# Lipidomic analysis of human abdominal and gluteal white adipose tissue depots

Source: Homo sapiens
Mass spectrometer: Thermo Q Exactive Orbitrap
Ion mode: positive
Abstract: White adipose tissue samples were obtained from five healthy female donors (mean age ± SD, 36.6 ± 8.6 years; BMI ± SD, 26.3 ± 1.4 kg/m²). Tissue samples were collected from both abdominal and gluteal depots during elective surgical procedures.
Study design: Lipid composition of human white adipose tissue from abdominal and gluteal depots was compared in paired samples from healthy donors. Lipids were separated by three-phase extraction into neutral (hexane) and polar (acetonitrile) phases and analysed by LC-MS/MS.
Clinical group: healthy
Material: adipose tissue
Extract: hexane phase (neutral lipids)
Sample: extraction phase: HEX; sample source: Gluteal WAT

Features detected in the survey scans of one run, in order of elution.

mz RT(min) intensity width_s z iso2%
619.5283 15.08 5.7e5 13 1 -
815.6180 15.08 2.0e5 40 - -
881.6622 15.08 1.4e5 35 - -
651.8677 15.08 1.2e5 235 - -
253.1802 15.08 8.5e4 21 - -
860.7350 15.13 1.3e6 43 1 -
906.2604 15.13 1.3e6 13 1 74
865.6904 15.13 1.1e6 43 1 -
909.7192 15.13 4.9e5 32 1 30
614.5722 15.13 2.5e5 13 - -
272.9449 15.13 1.0e5 62 - -
411.1196 15.13 1.0e5 102 - -
538.3989 15.13 9.0e4 13 - -
528.4252 15.13 8.2e4 21 - -
761.2213 15.13 8.0e4 19 - -
904.7610 15.22 1.1e6 37 1 -
878.7453 15.22 6.6e5 27 1 -
648.6299 15.22 4.5e5 11 1 -
883.7047 15.22 2.3e5 24 1 -
478.8447 15.22 1.2e5 315 - -
781.5759 15.26 5.7e5 27 - -
935.7337 15.26 5.5e5 27 1 24
686.4401 15.26 9.5e4 43 - -
930.7766 15.30 1.3e6 27 1 -
755.5600 15.30 9.0e5 27 1 15
853.7303 15.30 2.4e5 67 - -
852.7291 15.30 2.3e5 29 - -
280.2356 15.30 1.2e5 70 - -
804.6720 15.30 1.1e5 29 - -
372.1667 15.30 9.5e4 43 - -
779.6593 15.35 1.3e5 40 - -
816.6746 15.35 1.2e5 11 - -
255.1595 15.35 9.1e4 21 - -
794.6875 15.39 2.4e5 27 1 -
799.6419 15.39 2.1e5 19 - -
537.5725 15.39 2.0e5 11 - -
304.1548 15.39 9.7e4 126 - -
912.7672 15.44 8.3e5 59 - -
807.5913 15.44 4.8e5 24 1 -
411.1727 15.44 9.4e4 24 - -
442.1256 15.44 9.0e4 24 - -
615.9583 15.44 8.7e4 37 - -
701.5704 15.48 7.4e5 37 1 -
336.1292 15.48 1.6e5 131 - -
768.6713 15.48 1.4e5 19 - -
717.5435 15.48 1.4e5 29 - -
507.1389 15.48 1.1e5 302 - -
827.6746 15.48 1.1e5 24 - -
886.7507 15.53 1.3e6 75 1 -
696.6147 15.53 1.1e6 37 1 12
891.7067 15.53 1.1e6 70 1 -
675.5547 15.53 3.4e5 21 1 -
412.8539 15.53 1.1e5 139 - -
427.8473 15.53 9.2e4 29 - -
782.5823 15.57 5.5e5 16 1 -
787.5393 15.57 3.3e5 11 - -
954.7765 15.57 2.7e5 73 1 -
784.6460 15.57 1.8e5 19 - -
789.6011 15.57 1.6e5 13 - -
907.6775 15.57 1.4e5 45 - -
959.7341 15.57 1.3e5 45 - -
648.6305 15.62 1.1e6 13 1 -
670.6106 15.62 7.3e5 11 1 -
269.2268 15.62 2.4e5 16 - -
836.6791 15.62 1.5e5 16 - -
841.6346 15.62 1.0e5 13 - -
622.6146 15.66 5.6e5 13 1 -
644.5966 15.66 4.1e5 11 - -
437.8759 15.66 2.5e5 402 - -
822.7189 15.66 1.5e5 40 - -
300.2024 15.66 8.9e4 27 - -
817.6331 15.71 1.1e6 46 1 -
833.6070 15.71 2.6e5 43 1 -
573.8511 15.71 1.5e5 183 - -
469.3299 15.71 1.5e5 123 - -
284.9105 15.71 9.6e4 48 - -
722.6304 15.75 1.3e6 35 1 -
727.5861 15.75 8.9e5 32 1 -
505.8642 15.75 1.8e5 218 - -
743.5601 15.75 1.7e5 27 - -
302.1448 15.75 1.6e5 131 - -
875.7536 15.75 1.2e5 19 - -
773.5472 15.75 1.1e5 29 - -
880.7099 15.75 1.1e5 13 - -
349.0606 15.75 9.9e4 96 - -
536.4388 15.79 1.2e6 21 1 11
810.6627 15.84 3.5e5 13 - -
451.2310 15.84 3.0e5 210 - -
410.8568 15.84 1.9e5 223 - -
362.9268 15.88 7.8e5 386 - -
779.6173 15.88 3.3e5 32 1 -
886.7012 15.88 1.3e5 11 - -
774.6613 15.93 5.7e5 46 - -
498.9023 15.93 5.2e5 399 - -
447.9048 15.93 3.6e5 399 - -
848.7349 15.93 2.3e5 59 1 -
909.7901 15.93 1.1e5 32 - -
843.7041 15.97 1.5e6 24 1 15
748.6457 15.97 8.8e5 43 1 -
917.7223 15.97 7.5e5 59 1 -
810.7184 15.97 5.8e5 41 1 -
642.6171 15.97 5.4e5 13 - -
753.6020 15.97 5.3e5 40 1 -
815.6720 15.97 4.5e5 24 1 -
379.9171 15.97 2.9e5 394 - -
853.6902 15.97 2.1e5 54 1 -
913.7716 16.02 5.5e5 59 - -
943.7383 16.02 2.6e5 41 1 -
938.7850 16.02 2.1e5 65 - -
939.7862 16.02 2.1e5 41 - -
822.7197 16.02 1.8e5 13 - -
354.8950 16.02 1.5e5 288 - -
298.3474 16.02 1.3e5 315 - -
642.5327 16.02 1.3e5 225 - -
980.2784 16.06 7.6e5 11 1 100
812.7320 16.06 4.2e5 16 - -
911.7061 16.06 3.5e5 13 - -
566.8898 16.06 3.2e5 399 - -
556.8610 16.06 2.4e5 415 - -
855.7451 16.11 3.8e5 46 - -
874.7500 16.11 3.7e5 16 1 -
879.7060 16.11 3.7e5 19 1 -
493.4255 16.11 2.6e5 11 - -
521.4570 16.11 2.3e5 22 - -
773.5453 16.11 1.7e5 33 - -
531.4092 16.11 1.1e5 30 - -
705.5438 16.15 1.1e6 16 1 -
937.7501 16.15 8.3e5 19 1 25
775.6648 16.15 3.6e5 35 - -
780.6706 16.15 3.5e5 44 1 -
467.4101 16.15 3.0e5 14 - -
465.3943 16.15 2.9e5 35 - -
710.5646 16.15 2.4e5 30 - -
805.6321 16.15 2.2e5 35 - -
859.6217 16.15 2.2e5 51 - -
854.7435 16.15 1.8e5 19 - -
710.6951 16.15 1.7e5 19 - -
782.6855 16.15 1.6e5 11 - -
829.7285 16.15 1.5e5 24 - -
883.6790 16.20 6.9e5 27 1 -
439.3798 16.20 3.5e5 25 - -
365.1061 16.20 2.3e5 383 - -
519.4413 16.20 1.8e5 14 - -
259.1329 16.20 1.6e5 309 - -
960.8239 16.20 1.5e5 14 - -
809.7052 16.20 1.2e5 24 - -
911.7349 16.24 1.3e6 22 1 21
843.6478 16.24 8.2e5 33 1 -
935.7086 16.24 5.5e5 19 1 -
927.7046 16.24 2.3e5 14 - -
801.6815 16.24 2.2e5 35 - -
786.5987 16.24 2.2e5 33 - -
760.5803 16.24 2.0e5 25 - -
273.1853 16.24 1.3e5 291 - -
636.6296 16.29 4.4e5 11 - -
857.6643 16.29 3.2e5 44 1 -
835.6039 16.29 3.0e5 16 - -
982.8066 16.29 2.7e5 27 1 -
529.4622 16.29 1.8e5 11 - -
547.4729 16.29 1.5e5 41 - -
312.3266 16.29 1.4e5 337 - -
872.7725 16.33 1.6e5 356 - -
909.6943 16.38 9.1e5 33 1 -
736.7149 16.38 3.0e5 14 - -
437.3631 16.38 2.2e5 27 - -
573.4894 16.38 1.5e5 35 - -
826.5795 16.38 1.4e5 19 - -
729.5199 16.38 1.4e5 65 - -
881.7617 16.43 5.7e5 43 - -
880.7591 16.43 5.3e5 41 - -
798.6613 16.43 5.3e5 19 - -
800.6770 16.43 5.3e5 41 - -
312.3628 16.43 4.9e5 480 - -
806.6868 16.43 4.2e5 38 1 -
463.3784 16.43 2.2e5 14 - -
793.7075 16.43 1.5e5 33 - -
265.2164 16.43 1.1e5 14 - -
956.7915 16.47 6.9e5 44 1 -
961.7488 16.47 3.0e5 41 1 -
861.6213 16.47 2.4e5 11 - -
624.8485 16.47 1.8e5 303 - -
370.1288 16.47 1.2e5 19 - -
853.7663 16.52 2.5e5 49 - -
788.7530 16.52 2.4e5 19 - -
857.7140 16.52 2.3e5 60 - -
648.6661 16.56 3.3e5 11 - -
928.7978 16.56 2.2e5 41 - -
523.4724 16.56 2.1e5 16 - -
270.9781 16.56 2.0e5 317 - -
518.4065 16.56 1.3e5 25 - -
656.6323 16.61 8.0e5 14 1 -
785.5951 16.61 6.6e5 38 - -
832.7025 16.61 5.0e5 55 1 -
838.6307 16.61 1.9e5 14 - -
277.1287 16.61 1.7e5 375 - -
930.8142 16.65 5.1e5 16 1 -
887.6367 16.65 2.5e5 19 - -
935.7663 16.65 2.3e5 16 - -
864.7084 16.70 1.6e6 38 1 -
890.7250 16.70 1.2e6 22 1 -
817.6328 16.70 1.1e6 14 1 -
902.7808 16.70 9.1e5 22 1 -
869.6633 16.70 7.3e5 22 1 -
907.7361 16.70 5.4e5 19 1 -
540.4698 16.70 5.1e5 22 1 -
895.6803 16.70 5.0e5 22 1 -
855.7029 16.70 4.3e5 38 - -
352.8980 16.70 4.0e5 399 - -
851.7531 16.70 3.8e5 49 - -
488.8734 16.70 3.3e5 397 - -
833.6070 16.70 2.8e5 11 - -
845.7279 16.70 1.6e5 11 - -
944.7568 16.70 1.4e5 19 - -
267.1723 16.70 1.4e5 381 - -
571.4295 16.70 1.3e5 17 - -
256.9622 16.70 1.3e5 25 - -
636.5571 16.70 1.2e5 16 - -
876.7652 16.75 1.1e6 52 1 -
881.7203 16.75 8.2e5 33 - -
921.6955 16.75 4.7e5 33 1 -
634.8772 16.75 2.2e5 301 - -
369.8883 16.75 1.9e5 517 - -
853.7122 16.75 1.6e5 16 - -
312.3262 16.75 1.3e5 16 - -
745.5751 16.79 5.9e5 19 1 -
294.9394 16.79 3.5e5 346 - -
439.1511 16.79 1.7e5 495 - -
739.6283 16.79 1.4e5 19 - -
692.8352 16.79 1.4e5 30 - -
536.4384 16.84 1.4e6 14 1 -
703.5854 16.84 1.2e6 16 1 -
797.6071 16.84 5.6e5 30 1 -
423.1995 16.84 3.4e5 265 - -
719.5595 16.84 2.1e5 11 - -
831.6477 16.84 2.0e5 41 - -
493.1224 16.84 1.3e5 14 - -
313.3660 16.84 1.3e5 16 - -
430.9146 16.88 8.8e5 397 - -
650.6455 16.88 8.0e5 14 1 -
771.5907 16.88 6.2e5 30 1 -
672.6275 16.88 4.2e5 14 - -
425.1353 16.88 2.1e5 543 - -
750.6258 16.88 2.0e5 444 - -
280.1629 16.88 1.6e5 394 - -
1054.2979 16.93 8.1e5 11 1 99
732.6170 16.93 6.5e5 14 - -
420.8857 16.93 4.6e5 397 - -
945.7523 16.93 4.5e5 54 - -
809.6555 16.93 2.2e5 24 - -
824.6257 16.93 1.8e5 19 - -
708.5131 16.93 1.4e5 33 - -
327.0785 16.97 8.5e5 446 - -
329.0055 16.97 8.0e5 397 - -
913.7226 16.97 7.9e5 29 1 -
940.7968 16.97 6.2e5 65 1 -
622.6505 16.97 3.4e5 13 - -
830.6872 16.97 2.5e5 33 - -
422.8824 16.97 1.7e5 293 - -
311.9295 16.97 1.6e5 380 - -
251.0004 16.97 1.3e5 22 - -
327.0085 17.02 7.3e5 404 - -
885.6937 17.02 5.1e5 29 1 -
939.7358 17.02 4.2e5 30 1 -
255.2320 17.02 1.4e5 44 - -
702.8644 17.02 1.4e5 215 - -
265.2165 17.02 1.2e5 19 - -
887.6535 17.06 1.2e6 27 1 -
913.6673 17.06 1.1e6 16 1 26
916.7406 17.06 1.1e6 35 1 -
833.6645 17.06 1.0e6 19 1 -
823.6227 17.06 3.4e5 27 - -
738.6245 17.06 2.3e5 27 - -
947.7105 17.11 3.4e5 13 1 -
937.7249 17.15 1.2e6 19 1 -
942.7551 17.15 1.1e6 34 1 -
908.7910 17.15 1.0e6 27 1 20
856.7036 17.15 5.0e5 73 - -
273.1677 17.15 3.1e5 651 - -
849.6379 17.15 2.2e5 13 - -
396.3676 17.15 1.9e5 397 - -
850.7503 17.20 8.4e5 16 - -
859.6789 17.20 4.5e5 45 1 -
857.7610 17.20 4.2e5 16 1 -
795.7235 17.20 2.6e5 18 - -
846.7213 17.20 2.3e5 11 - -
602.5239 17.20 2.0e5 24 - -
949.7826 17.20 1.7e5 21 - -
816.5695 17.20 1.5e5 16 - -
547.4727 17.24 9.6e5 32 1 -
942.8100 17.24 8.4e5 110 1 -
854.6088 17.24 5.6e5 29 - -
821.7425 17.24 4.0e5 16 - -
852.7086 17.24 3.1e5 57 1 -
878.7244 17.24 3.1e5 11 - -
882.7719 17.24 3.0e5 24 - -
738.5929 17.28 1.3e6 21 - -
738.7164 17.28 9.6e5 18 - -
883.7772 17.28 4.4e5 32 - -
827.5902 17.28 3.8e5 26 - -
790.7536 17.33 1.5e6 24 1 -
911.7109 17.33 1.5e6 24 1 -
863.6346 17.33 1.4e6 16 - -
808.7029 17.33 1.2e6 24 1 -
934.8061 17.33 7.8e5 18 1 38
549.4890 17.33 7.2e5 26 1 -
826.6907 17.33 7.1e5 16 - -
573.4884 17.33 6.4e5 16 - -
790.5730 17.33 4.2e5 21 - -
900.8027 17.33 3.6e5 97 - -
828.5919 17.33 3.6e5 26 - -
931.6211 17.33 3.5e5 18 - -
959.8080 17.33 1.6e5 65 - -
465.3944 17.37 1.3e6 24 1 -
495.4419 17.37 8.1e5 16 - -
782.6866 17.37 6.3e5 16 - -
853.6082 17.37 4.6e5 21 - -
773.6648 17.37 4.3e5 34 - -
545.4573 17.42 1.0e6 18 1 -
575.5045 17.42 8.0e5 32 1 -
790.7910 17.42 7.2e5 29 1 -
880.6280 17.42 5.4e5 32 - -
601.5206 17.42 5.2e5 45 - -
799.6801 17.42 5.0e5 39 - -
821.7276 17.42 4.6e5 29 - -
712.7108 17.42 4.6e5 10 - -
747.6496 17.42 3.0e5 29 - -
710.5947 17.42 2.1e5 66 - -
733.5751 17.46 1.2e6 16 1 -
439.3786 17.46 1.0e6 21 1 -
816.8111 17.46 8.5e5 31 1 -
523.4728 17.46 6.6e5 18 1 -
936.7682 17.46 4.5e5 29 1 -
935.7662 17.46 4.2e5 13 - -
816.5824 17.46 4.1e5 26 - -
327.3818 17.46 4.1e5 79 - -
263.2372 17.46 2.9e5 50 - -
855.6085 17.46 2.9e5 29 - -
999.6091 17.46 2.7e5 16 - -
833.7029 17.46 2.3e5 18 - -
753.6476 17.46 2.1e5 24 - -
764.7344 17.50 1.3e6 29 1 -
491.4102 17.50 1.0e6 24 1 -
858.7187 17.50 7.7e5 34 1 -
852.7632 17.50 7.2e5 18 1 -
749.5636 17.50 5.5e5 10 - -
938.7823 17.50 4.4e5 18 - -
599.5040 17.50 4.2e5 13 - -
948.7749 17.50 3.8e5 45 - -
766.5893 17.50 3.5e5 10 - -
724.6115 17.50 3.1e5 42 - -
774.6664 17.50 2.9e5 26 - -
842.7909 17.55 1.1e6 31 - -
968.7723 17.55 1.0e6 21 1 -
880.7937 17.55 9.9e5 26 1 -
842.8319 17.55 6.1e5 29 1 -
939.6851 17.55 5.0e5 45 1 -
636.6668 17.55 4.4e5 13 - -
851.7900 17.55 4.3e5 750 - -
879.6217 17.55 4.2e5 26 - -
251.2009 17.55 3.2e5 982 - -
354.2853 17.55 2.8e5 251 - -
453.3256 17.55 2.6e5 108 - -
904.7542 17.55 2.1e5 26 - -
915.6676 17.59 1.2e6 16 1 -
909.7513 17.59 1.1e6 18 - -
843.6601 17.59 9.2e5 24 - -
908.7532 17.59 6.8e5 10 - -
906.6418 17.59 4.7e5 24 1 -
881.6283 17.59 4.2e5 32 - -
905.6410 17.59 3.7e5 18 - -
958.8037 17.59 3.5e5 91 - -
827.6980 17.59 2.9e5 78 - -
518.4303 17.63 2.6e5 10 - -
600.4696 17.63 2.3e5 21 - -
868.8094 17.68 1.0e6 16 - -
1129.3160 17.68 9.3e5 10 1 52
843.7941 17.68 7.2e5 26 - -
571.4728 17.68 3.1e5 13 - -
408.3687 17.68 2.6e5 45 - -
253.2163 17.68 2.3e5 44 - -
1128.3120 17.72 7.2e5 10 - -
842.6157 17.72 6.9e5 26 1 -
942.6854 17.72 6.2e5 21 - -
852.7171 17.72 4.0e5 16 - -
931.6541 17.72 2.6e5 29 - -
618.3495 17.72 2.5e5 163 - -
551.5036 17.72 2.1e5 50 - -
502.3748 17.72 1.9e5 37 - -
868.8286 17.77 1.4e6 31 - -
879.7832 17.77 1.3e6 39 - -
774.7313 17.77 4.9e5 18 - -
932.6551 17.77 4.0e5 42 - -
887.6508 17.77 3.5e5 10 - -
540.4480 17.77 2.8e5 475 - -
489.3981 17.77 2.4e5 16 - -
271.2272 17.81 2.3e5 1092 - -
759.2206 17.81 2.2e5 37 - -
328.0817 17.81 2.2e5 26 - -
655.5732 17.81 1.9e5 31 - -
642.5309 17.81 1.8e5 13 - -
